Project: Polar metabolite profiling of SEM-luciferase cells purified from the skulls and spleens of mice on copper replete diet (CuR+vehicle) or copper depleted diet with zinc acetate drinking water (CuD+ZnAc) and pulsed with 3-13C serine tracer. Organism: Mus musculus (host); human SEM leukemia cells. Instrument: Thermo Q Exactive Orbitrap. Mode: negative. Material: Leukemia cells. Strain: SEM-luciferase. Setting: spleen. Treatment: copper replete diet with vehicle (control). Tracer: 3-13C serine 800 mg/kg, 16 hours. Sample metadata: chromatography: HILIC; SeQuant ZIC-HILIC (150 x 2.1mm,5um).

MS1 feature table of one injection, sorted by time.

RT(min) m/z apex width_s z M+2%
8.00 336.328 9.3e5 14 - -
8.00 242.177 6.4e5 17 - -
8.00 249.062 6.1e5 18 - -
8.00 461.076 5.8e5 13 - -
8.00 212.076 5.8e5 13 - -
8.00 529.086 5.7e5 13 - -
8.00 152.036 3.8e5 19 - -
8.00 147.050 2.8e5 6 - -
8.02 693.124 1.5e6 8 1 -
8.02 544.071 1.1e6 10 1 -
8.02 368.039 5.8e5 8 - -
8.02 284.023 4.7e5 15 - -
8.02 492.078 3.6e5 5 - -
8.02 137.036 3.0e5 16 - -
8.04 203.020 1.8e6 9 - -
8.04 698.083 1.3e6 8 - -
8.04 408.060 1.1e6 15 - -
8.04 181.966 5.9e5 7 - -
8.04 333.047 4.7e5 15 - -
8.04 521.081 4.3e5 7 - -
8.06 80.965 1.2e6 17 - -
8.06 493.053 9.2e5 6 - -
8.06 445.045 4.8e5 7 - -
8.06 137.941 4.3e5 15 - -
8.06 286.920 3.3e5 13 - -
8.06 102.028 2.9e5 5 - -
8.08 255.234 2.2e6 21 - -
8.08 127.052 1.6e6 8 - -
8.08 429.050 1.3e6 8 - -
8.08 218.031 1.3e6 27 - -
8.08 165.020 7.6e5 17 - -
8.09 189.004 1.5e6 30 - -
8.09 458.083 1.3e6 7 - -
8.09 134.048 1.3e6 14 - -
8.09 421.063 1.1e6 9 - -
8.09 102.056 6.5e5 8 - -
8.11 557.145 2.7e6 9 - -
8.11 608.161 2.4e6 27 - -
8.11 124.003 2.0e6 7 - -
8.11 365.037 1.8e6 10 - -
8.13 570.999 1.9e6 10 - -
8.15 79.957 2.9e6 8 - -
8.15 125.007 2.9e6 19 - -
8.15 174.994 2.8e6 5 - -
8.15 607.939 1.6e6 21 - -
8.15 963.152 1.4e6 7 - -
8.15 350.050 1.4e6 8 - -
8.19 251.018 3.4e6 11 - -
8.19 624.068 3.2e6 10 - -
8.19 174.983 2.4e6 10 - -
8.19 501.217 2.2e6 11 - -
8.25 353.994 2.5e6 14 - -
8.27 117.008 3.5e6 16 - -
8.32 130.023 1.4e6 8 - -
8.36 131.035 2.8e6 18 - -
8.36 73.030 1.9e6 31 - -
8.38 91.717 2.2e6 35 - -
8.42 375.004 2.1e6 19 - -
8.44 253.003 2.5e6 26 - -
8.46 161.046 2.4e6 10 - -
8.46 128.007 1.9e6 33 - -
8.48 487.202 2.5e6 15 - -
8.48 349.043 1.4e6 19 - -
8.49 389.014 2.7e6 33 - -
8.49 334.077 2.3e6 26 - -
8.51 501.217 3.3e6 10 - -
8.51 131.046 3.0e6 11 - -
8.51 549.059 2.1e6 8 - -
8.51 344.007 1.2e6 10 - -
8.53 175.058 3.1e6 11 - -
8.53 570.999 2.6e6 9 - -
8.57 175.055 3.5e6 19 - -
8.57 326.189 1.3e6 52 - -
8.59 72.993 1.4e6 15 - -
8.59 116.983 8.9e5 14 - -
8.61 175.046 3.1e6 7 - -
8.61 665.119 2.1e6 9 - -
8.61 289.030 9.3e5 41 - -
8.63 305.052 2.8e6 24 - -
8.63 139.004 8.2e5 22 - -
8.65 321.047 2.9e6 21 - -
8.65 505.063 1.5e6 7 - -
8.65 247.047 1.5e6 17 - -
8.65 320.063 9.6e5 8 - -
8.65 710.159 9.4e5 5 - -
8.67 152.060 2.7e6 10 - -
8.67 893.227 2.7e6 10 - -
8.67 291.084 2.6e6 10 - -
8.67 483.107 2.6e6 17 - -
8.67 329.031 1.7e6 13 - -
8.67 732.140 1.6e6 8 - -
8.67 425.179 1.2e6 10 - -
8.67 306.009 1.1e6 8 - -
8.69 147.043 3.6e6 11 - -
8.69 323.063 2.3e6 26 - -
8.69 460.107 2.1e6 8 - -
8.69 690.174 1.7e6 17 1 -
8.69 322.079 1.6e6 11 - -
8.69 185.987 1.3e6 24 - -
8.69 205.160 1.2e6 14 - -
8.69 287.042 9.8e5 11 - -
8.70 168.028 3.0e6 15 - -
8.70 749.184 1.9e6 15 - -
8.70 185.970 1.9e6 16 - -
8.70 672.153 1.9e6 9 - -
8.70 146.037 1.6e6 8 - -
8.70 496.119 1.1e6 8 - -
8.70 110.985 1.0e6 11 - -
8.70 197.003 9.3e5 40 - -
8.72 315.082 2.8e6 10 - -
8.72 146.095 1.7e6 11 - -
8.72 262.018 1.7e6 11 - -
8.72 333.078 1.4e6 19 - -
8.72 385.126 1.0e6 17 - -
8.72 201.022 9.2e5 24 - -
8.72 894.229 8.9e5 7 - -
8.72 125.025 7.4e5 13 - -
8.72 556.107 6.9e5 14 - -
8.74 78.959 2.2e6 11 - -
8.74 283.265 1.9e6 176 - -
8.74 550.119 1.9e6 15 - -
8.74 218.036 1.8e6 18 - -
8.74 409.100 1.5e6 24 - -
8.74 353.010 1.4e6 11 - -
8.74 190.036 1.3e6 65 - -
8.74 398.003 1.1e6 13 - -
8.74 392.087 9.9e5 14 - -
8.74 220.033 8.2e5 10 - -
8.74 242.177 7.3e5 57 - -
8.74 704.144 6.8e5 7 - -
8.74 337.043 6.7e5 10 - -
8.74 140.983 5.8e5 7 - -
8.76 717.194 1.9e6 13 - -
8.76 297.154 1.5e6 14 - -
8.76 546.129 1.4e6 10 - -
8.76 528.110 1.2e6 9 - -
8.76 688.215 1.1e6 7 - -
8.76 307.074 1.1e6 17 - -
8.76 135.945 9.2e5 191 - -
8.76 312.173 8.8e5 125 - -
8.78 397.116 3.0e6 9 - -
8.78 412.064 2.3e6 16 - -
8.78 535.028 2.0e6 29 - -
8.78 159.030 1.1e6 52 - -
8.78 122.986 1.1e6 16 - -
8.78 136.041 9.1e5 21 - -
8.78 217.036 9.0e5 25 - -
8.78 242.080 8.3e5 14 - -
8.78 140.012 6.7e5 7 - -
8.78 100.012 5.6e5 10 - -
8.78 278.048 4.3e5 9 - -
8.80 197.977 1.2e6 13 - -
8.80 429.106 1.2e6 8 - -
8.80 336.328 1.1e6 19 - -
8.80 108.043 6.9e5 9 - -
8.80 487.202 5.6e5 15 - -
8.80 113.992 3.9e5 11 - -
8.82 229.959 1.6e6 26 - -
8.82 261.062 1.1e6 33 - -
8.82 225.065 9.8e5 24 - -
8.82 353.055 8.1e5 19 - -
8.82 351.094 4.9e5 14 - -
8.82 307.989 4.9e5 6 - -
8.84 267.073 1.4e6 16 - -
8.84 315.097 1.3e6 15 - -
8.84 216.053 1.1e6 17 - -
8.84 118.051 9.4e5 49 - -
8.84 245.031 9.1e5 11 - -
8.84 130.051 9.1e5 39 - -
8.84 228.065 7.8e5 19 - -
8.84 212.999 7.6e5 11 - -
8.84 308.982 7.0e5 18 - -
8.84 322.022 7.0e5 5 - -
8.84 213.017 6.1e5 11 - -
8.84 392.037 5.0e5 10 - -
8.86 330.045 3.2e6 9 - -
8.86 491.130 2.4e6 11 - -
8.86 259.985 1.1e6 63 - -
8.86 461.076 1.1e6 23 - -
8.86 152.012 9.7e5 19 - -
8.86 301.066 9.1e5 8 - -
8.86 321.002 6.0e5 27 - -
8.86 152.996 4.5e5 8 - -
8.86 135.051 4.1e5 10 - -
8.88 357.156 8.3e5 13 - -
8.88 335.063 6.3e5 14 - -
8.88 489.070 6.3e5 16 - -
8.89 718.115 2.2e6 10 1 -
8.89 308.063 1.8e6 10 - -
8.89 862.160 1.8e6 11 1 -
8.89 78.959 1.7e6 7 - -
8.89 114.020 1.6e6 16 - -
8.89 476.083 1.2e6 10 - -
8.89 272.055 9.3e5 9 - -
8.89 306.050 9.1e5 13 - -
8.89 116.072 8.8e5 16 - -
8.89 169.014 8.8e5 29 - -
8.89 287.050 8.7e5 8 - -
8.89 133.028 7.6e5 13 - -
8.89 431.078 6.9e5 17 - -
8.89 145.051 5.7e5 23 - -
8.89 382.966 5.6e5 23 - -
8.89 342.558 4.8e5 16 - -
8.91 376.042 1.7e6 31 - -
8.91 401.017 1.6e6 16 - -
8.91 628.073 1.4e6 13 - -
8.91 153.990 1.3e6 9 - -
8.91 343.092 8.9e5 16 - -
8.91 428.952 8.7e5 24 - -
8.91 205.529 6.2e5 14 - -
8.91 100.004 4.0e5 17 - -
8.93 606.157 1.6e6 15 1 -
8.93 154.012 1.4e6 14 - -
8.93 278.999 1.0e6 18 - -
8.93 157.124 9.7e5 63 - -
8.93 689.129 5.6e5 7 - -
8.93 326.043 4.3e5 10 - -
8.93 141.031 3.7e5 16 - -
8.95 197.983 1.4e6 8 - -
8.95 508.056 9.5e5 13 - -
8.95 835.138 9.3e5 14 - -
8.95 205.036 8.5e5 16 - -
8.95 338.033 6.8e5 11 - -
8.95 153.067 5.7e5 10 - -
8.95 708.107 4.6e5 6 - -
8.97 197.057 2.5e6 14 - -
8.97 260.072 1.1e6 16 - -
8.97 179.046 8.9e5 15 - -
8.97 108.004 8.7e5 25 - -
8.97 397.965 7.3e5 21 - -
8.97 804.117 6.4e5 7 - -
8.97 187.025 5.8e5 13 - -
8.97 394.053 5.5e5 21 - -
8.97 214.084 5.0e5 14 - -
8.97 154.049 4.7e5 14 - -
8.97 161.036 3.9e5 10 - -
8.97 181.992 3.8e5 37 - -
8.99 226.084 2.3e6 14 - -
8.99 286.051 1.5e6 15 - -
8.99 252.022 1.5e6 14 2 -
8.99 198.986 1.1e6 38 - -
8.99 160.008 7.7e5 17 - -
8.99 105.997 7.2e5 15 - -
8.99 175.010 5.7e5 14 - -
8.99 83.025 4.6e5 93 - -
8.99 76.017 4.3e5 13 - -
8.99 541.011 4.3e5 15 - -
8.99 181.015 3.7e5 13 - -
9.01 227.961 2.5e6 22 - -
9.01 138.986 2.4e6 50 - -
9.01 558.067 1.6e6 14 - -
9.01 197.978 1.5e6 24 - -
9.01 386.066 1.3e6 34 - -
9.01 183.971 1.1e6 21 - -
9.01 453.090 1.1e6 17 - -
9.01 142.051 8.5e5 25 - -
9.01 270.074 7.3e5 9 - -
9.01 203.050 7.2e5 14 - -
9.01 459.066 6.9e5 11 - -
9.01 169.062 6.4e5 14 - -
9.01 256.237 5.4e5 54 - -
9.01 275.014 5.3e5 10 - -
9.01 125.766 4.2e5 15 - -
9.01 97.041 3.8e5 9 - -
9.01 394.065 3.6e5 19 - -
9.03 427.960 1.6e6 23 - -
9.03 858.141 1.1e6 8 1 -
9.03 175.044 7.1e5 6 - -
9.03 75.010 4.3e5 11 - -
9.03 123.009 2.9e5 8 - -
9.05 152.989 2.1e6 94 - -
9.05 697.056 1.2e6 9 - -
9.05 76.970 1.0e6 183 - -
9.05 530.105 9.0e5 14 - -
9.05 859.063 7.4e5 9 1 72
9.05 142.981 7.3e5 78 - -
9.05 152.996 6.5e5 17 - -
9.05 340.042 5.4e5 7 - -
9.05 177.041 5.4e5 30 - -
9.05 143.108 3.4e5 37 - -
9.05 410.104 3.4e5 14 - -
9.07 78.959 3.1e6 10 - -
9.07 354.074 2.5e6 11 - -
9.07 393.050 2.2e6 50 - -
9.07 348.043 1.7e6 13 - -
9.07 857.065 1.0e6 11 - -
9.07 334.127 9.6e5 14 - -
9.07 369.022 9.5e5 14 - -
9.07 114.056 8.8e5 37 - -
9.07 525.012 7.7e5 10 - -
9.07 121.041 6.2e5 21 - -
9.07 559.070 4.9e5 11 - -
9.07 157.062 4.8e5 17 - -
9.07 260.024 4.7e5 15 - -
9.07 214.986 2.9e5 15 - -
9.09 527.009 6.1e5 9 - -
9.09 189.041 5.5e5 16 - -
9.09 210.983 5.2e5 23 - -
9.09 248.984 5.0e5 8 - -
9.09 166.055 4.8e5 48 - -
9.10 177.993 3.2e6 13 2 -
9.10 566.981 1.2e6 7 - -
9.10 170.999 1.0e6 9 - -
9.10 611.148 8.1e5 11 - -
9.10 495.081 6.0e5 18 - -
9.10 526.087 5.9e5 6 - -
9.10 371.020 4.6e5 9 - -
9.10 144.031 4.6e5 55 - -
9.10 477.070 4.5e5 10 - -
9.10 135.045 3.8e5 11 - -
9.10 115.040 3.2e5 23 - -
9.10 287.042 3.0e5 13 - -
9.12 218.031 2.4e6 49 - -
9.12 446.035 1.5e6 14 - -
9.12 229.012 1.4e6 11 - -
9.12 259.978 8.6e5 56 - -
9.12 350.976 8.3e5 21 - -
9.12 365.004 7.9e5 10 - -
9.12 248.078 7.6e5 13 - -
9.12 156.031 5.7e5 44 - -
9.12 529.008 5.1e5 13 - -
9.12 396.973 5.0e5 24 - -
9.12 423.080 5.0e5 18 - -
9.12 171.067 4.8e5 7 - -
9.12 296.022 4.4e5 6 - -
9.12 149.046 4.3e5 17 - -
9.12 228.965 2.6e5 5 - -
9.14 192.989 2.2e6 13 - -
9.14 392.053 7.6e5 26 - -
9.14 175.044 6.1e5 11 - -
9.14 178.993 5.9e5 39 - -
9.14 341.027 4.0e5 13 - -
9.14 333.020 3.3e5 18 - -
9.16 80.965 1.8e6 68 - -
9.16 295.886 1.2e6 22 - -
9.16 546.100 7.6e5 17 - -
9.16 183.013 3.3e5 24 - -
9.16 387.069 2.8e5 16 - -
9.16 467.086 2.3e5 10 - -
9.18 193.036 7.8e5 47 - -
9.18 123.902 6.6e5 48 - -
9.18 189.052 3.8e5 11 - -
9.20 381.045 3.0e6 19 - -
9.20 385.017 7.0e5 14 - -
9.20 141.020 6.5e5 34 - -
9.20 219.052 5.2e5 13 - -
9.20 226.182 3.4e5 78 - -
9.20 227.202 3.3e5 74 - -
9.20 269.213 3.2e5 10 - -
9.20 659.116 2.9e5 8 - -
9.20 230.959 2.6e5 11 - -
9.22 337.057 2.7e6 11 - -
9.22 487.102 2.5e6 13 1 -
9.22 78.959 2.0e6 6 - -
9.22 495.044 1.6e6 10 - -
9.22 127.999 1.3e6 39 - -
9.22 374.087 1.2e6 24 - -
9.22 259.023 1.1e6 10 - -
9.22 249.062 9.7e5 21 - -
9.22 207.051 5.4e5 47 - -
9.22 236.078 4.4e5 16 - -
9.22 827.096 4.0e5 11 - -
9.22 327.034 3.8e5 15 - -
9.22 243.099 2.6e5 7 - -
9.24 265.057 2.0e6 17 - -
9.24 499.062 1.5e6 13 - -
9.24 348.002 1.1e6 13 - -
9.24 191.010 9.0e5 7 - -
9.24 129.013 5.5e5 14 - -
9.24 418.045 4.7e5 19 - -
9.24 229.036 4.0e5 11 - -
9.24 124.994 3.7e5 32 - -
9.24 200.021 3.4e5 25 - -
9.24 392.098 3.0e5 17 - -
9.24 196.062 2.9e5 8 - -
9.26 197.997 1.1e6 8 - -
9.26 212.003 4.1e5 33 - -
9.26 223.493 3.4e5 13 - -
9.26 240.052 2.8e5 11 - -
9.28 186.953 1.0e6 16 - -
9.28 598.038 9.0e5 11 - -
9.28 280.024 8.0e5 11 - -
9.28 96.978 6.2e5 42 - -
9.28 295.068 5.7e5 26 - -
9.28 112.041 5.2e5 29 - -
9.28 534.070 4.7e5 13 - -
9.28 930.087 4.7e5 9 - -
9.28 207.030 4.2e5 57 - -
9.28 181.015 3.6e5 15 - -
9.28 517.213 3.2e5 14 - -
9.28 487.022 2.7e5 14 - -
9.30 112.988 2.6e6 40 - -
9.30 447.992 1.7e6 16 - -
9.30 275.041 1.1e6 23 - -
9.30 111.020 1.0e6 23 - -
9.30 679.132 5.9e5 10 - -
9.30 529.085 5.7e5 15 - -
9.30 130.015 4.5e5 28 - -
9.30 284.268 4.5e5 15 - -
9.30 338.060 4.0e5 11 - -
